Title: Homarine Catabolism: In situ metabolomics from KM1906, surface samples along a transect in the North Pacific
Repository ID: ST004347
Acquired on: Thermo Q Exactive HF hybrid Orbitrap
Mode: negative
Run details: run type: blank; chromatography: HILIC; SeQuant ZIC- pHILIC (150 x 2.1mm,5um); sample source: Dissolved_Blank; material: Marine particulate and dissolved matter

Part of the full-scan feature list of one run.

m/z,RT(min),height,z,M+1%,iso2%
61.987,7.15,4.2e6,-,-,-
95.979,7.15,6.5e5,-,-,-
214.082,7.18,4.8e5,-,-,-
61.017,7.28,4.7e5,-,-,-
210.060,7.29,3.7e5,-,-,-
76.969,7.31,1.1e6,-,-,-
106.040,7.35,3.9e6,1,5,-
80.964,7.35,8.0e5,-,-,-
132.056,7.35,6.6e5,-,-,-
96.976,7.35,4.3e5,-,-,-
145.051,7.35,4.2e5,-,-,-
141.000,7.41,3.7e5,-,-,-
83.024,7.44,1.0e6,-,-,-
107.035,7.44,9.1e5,-,-,-
109.040,7.44,8.6e5,-,-,-
61.017,7.44,7.1e5,-,-,-
91.029,7.44,6.3e5,-,-,-
65.013,7.44,4.2e5,-,-,-
92.024,7.44,4.0e5,-,-,-
82.040,7.44,3.8e5,-,-,-
116.928,7.52,6.1e5,-,-,-
61.987,7.58,3.2e6,-,-,-
61.987,7.67,1.5e7,-,-,-
248.974,7.67,1.1e7,-,-,-
146.965,7.67,6.2e5,-,-,-
106.040,7.75,4.0e6,-,-,-
83.024,7.75,1.3e6,-,-,-
107.035,7.75,8.7e5,-,-,-
109.040,7.75,8.4e5,-,-,-
145.051,7.75,6.2e5,-,-,-
91.029,7.75,5.7e5,-,-,-
65.013,7.75,5.3e5,-,-,-
132.056,7.75,5.3e5,-,-,-
92.024,7.75,4.7e5,-,-,-
164.035,7.75,3.7e5,-,-,-
68.013,7.75,3.6e5,-,-,-
172.991,7.87,2.3e6,-,-,-
61.017,7.92,5.4e5,-,-,-
61.987,7.97,3.0e6,-,-,-
138.019,7.98,4.0e5,-,-,-
106.040,8.03,2.8e6,-,-,-
76.969,8.03,1.1e6,-,-,-
83.024,8.03,7.6e5,-,-,-
107.035,8.03,6.8e5,-,-,-
109.040,8.03,6.2e5,-,-,-
132.056,8.03,5.3e5,-,-,-
166.054,8.04,1.3e6,-,-,-
116.928,8.08,7.5e5,-,-,-
310.903,8.08,3.6e5,-,-,-
61.987,8.18,3.2e6,-,-,-
61.017,8.18,6.3e5,-,-,-
232.925,8.28,6.7e5,-,-,-
106.040,8.31,4.3e6,-,-,-
107.035,8.31,1.2e6,-,-,-
132.056,8.31,8.1e5,-,-,-
91.029,8.31,5.1e5,-,-,-
95.979,8.34,7.0e5,-,-,-
106.040,8.45,2.4e6,-,-,-
107.035,8.45,5.7e5,-,-,-
109.040,8.49,6.1e5,-,-,-
61.018,8.49,4.2e5,-,-,-
61.017,8.52,7.9e5,-,-,-
80.916,8.54,4.8e6,-,-,-
78.918,8.54,4.1e6,-,-,-
254.882,8.54,1.2e6,-,-,-
252.884,8.54,1.1e6,-,-,-
142.917,8.54,8.0e5,-,-,-
140.919,8.54,7.9e5,-,-,-
132.056,8.54,5.0e5,-,-,-
182.825,8.56,4.3e5,-,-,-
330.862,8.62,4.1e5,1,19,93
106.040,8.65,2.8e6,-,-,-
61.987,8.65,2.4e6,-,-,-
83.024,8.65,8.9e5,-,-,-
107.035,8.65,7.4e5,-,-,-
109.040,8.65,5.9e5,-,-,-
145.051,8.65,4.5e5,-,-,-
91.029,8.65,4.3e5,-,-,-
94.029,8.68,4.9e5,-,-,-
214.081,8.69,5.0e5,-,-,-
138.019,8.71,8.7e5,1,9,-
61.987,8.73,2.8e6,-,-,-
106.040,8.79,2.4e6,1,7,-
91.029,8.79,3.8e5,-,-,-
76.969,8.82,1.2e6,-,-,-
80.964,8.82,6.8e5,-,-,-
132.056,8.85,5.3e5,-,-,-
61.001,8.96,3.5e5,-,-,-
173.957,8.98,5.8e5,-,-,-
106.040,8.99,1.7e6,-,-,-
76.969,9.04,1.2e6,-,-,-
96.976,9.05,5.1e5,-,-,-
61.987,9.07,3.1e6,-,-,-
95.979,9.07,7.5e5,-,-,-
137.986,9.12,6.3e5,-,-,-
61.987,9.13,2.9e6,-,-,-
214.081,9.15,5.1e5,-,-,-
154.947,9.16,1.7e6,-,-,-
310.903,9.18,3.7e5,-,-,-
174.954,9.20,4.0e5,-,-,-
